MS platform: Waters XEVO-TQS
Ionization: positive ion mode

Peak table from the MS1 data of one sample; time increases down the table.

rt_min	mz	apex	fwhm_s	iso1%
7.22	628.251	5.4e6	49	-
7.22	140.009	5.0e6	45	-
7.28	240.522	5.8e6	30	-
7.28	446.589	5.8e6	25	-
7.28	579.156	5.7e6	147	-
7.33	519.818	5.1e6	26	-
7.33	519.882	4.7e6	83	-
7.45	579.348	5.1e6	121	-
7.45	563.794	4.8e6	22	-
7.45	474.370	4.8e6	30	-
7.51	584.661	4.9e6	33	-
7.51	562.001	4.5e6	20	-
7.56	520.394	5.4e6	61	-
7.67	798.703	5.4e6	109	-
7.67	394.866	5.2e6	39	-
7.72	579.220	5.5e6	95	-
7.77	533.581	5.8e6	32	-
7.77	667.104	5.7e6	121	-
7.77	623.323	5.5e6	25	-
7.77	711.334	5.2e6	109	-
7.77	520.331	4.9e6	68	-
7.77	606.424	4.4e6	66	-
7.82	652.062	5.6e6	85	-
7.82	667.360	5.3e6	32	-
7.88	518.282	5.9e6	38	-
7.88	750.314	5.4e6	22	-
7.88	562.129	5.0e6	76	-
7.88	535.309	4.7e6	16	-
7.93	754.730	5.5e6	82	-
7.93	520.138	4.9e6	25	-
7.93	754.795	4.4e6	63	-
7.98	520.010	5.4e6	32	-
7.98	583.957	5.0e6	19	-
7.98	520.202	4.8e6	79	-
7.98	535.245	4.4e6	25	-
8.03	357.865	5.7e6	22	-
8.03	496.134	5.1e6	16	-
8.03	357.929	4.9e6	19	-
8.09	518.218	5.7e6	44	-
8.09	422.136	5.7e6	28	-
8.09	490.693	5.2e6	19	-
8.14	563.922	5.7e6	137	-
8.14	623.194	5.7e6	95	-
8.14	607.960	5.4e6	118	-
8.14	474.242	4.8e6	38	-
8.14	388.208	4.5e6	28	-
8.14	517.898	4.2e6	35	-
8.19	138.921	5.6e6	32	-
8.19	535.053	5.1e6	82	-
8.19	534.861	5.1e6	98	-
8.19	583.893	5.0e6	54	-
8.19	540.494	4.9e6	38	-
8.25	446.589	5.8e6	95	-
8.25	421.816	5.2e6	54	-
8.25	138.857	4.9e6	41	-
8.30	394.738	5.8e6	66	-
8.30	623.323	5.7e6	16	-
8.30	520.267	5.4e6	22	-
8.30	534.733	5.2e6	79	-
8.30	652.190	4.8e6	28	-
8.30	474.370	4.6e6	54	-
8.30	623.387	4.6e6	25	-
8.35	607.832	5.4e6	95	-
8.35	496.326	4.5e6	19	-
8.40	150.509	5.0e6	38	-
8.40	606.360	4.6e6	19	-
8.40	490.885	4.3e6	25	-
8.40	709.541	3.9e6	13	-
8.46	394.866	5.5e6	70	-
8.46	401.651	4.4e6	41	-
8.51	579.028	5.3e6	98	-
8.51	842.355	5.1e6	41	-
8.51	841.971	4.9e6	38	-
8.51	667.424	4.6e6	47	-
8.51	564.434	4.2e6	44	-
8.51	608.472	4.2e6	54	-
8.56	623.259	5.1e6	57	-
8.56	696.228	4.6e6	22	-
8.61	666.848	5.9e6	166	-
8.61	797.679	5.7e6	125	-
8.61	652.190	5.1e6	19	-
8.61	491.205	4.5e6	73	-
8.67	695.908	4.7e6	22	-
8.67	652.318	4.5e6	28	-
8.72	358.057	5.9e6	44	-
8.72	422.136	5.1e6	22	-
8.72	579.412	4.8e6	41	-
8.72	564.370	4.4e6	32	-
8.72	474.434	4.2e6	41	-
8.72	491.333	3.9e6	41	-
8.77	422.008	5.4e6	66	-
8.77	121.122	5.3e6	25	-
8.77	584.597	5.2e6	28	-
8.77	421.880	5.1e6	13	-
8.77	564.498	4.4e6	38	-
8.77	421.688	4.2e6	32	-
8.77	623.323	3.8e6	35	-
8.83	540.174	5.5e6	28	-
8.83	579.284	5.2e6	98	-
8.83	121.058	5.2e6	25	-
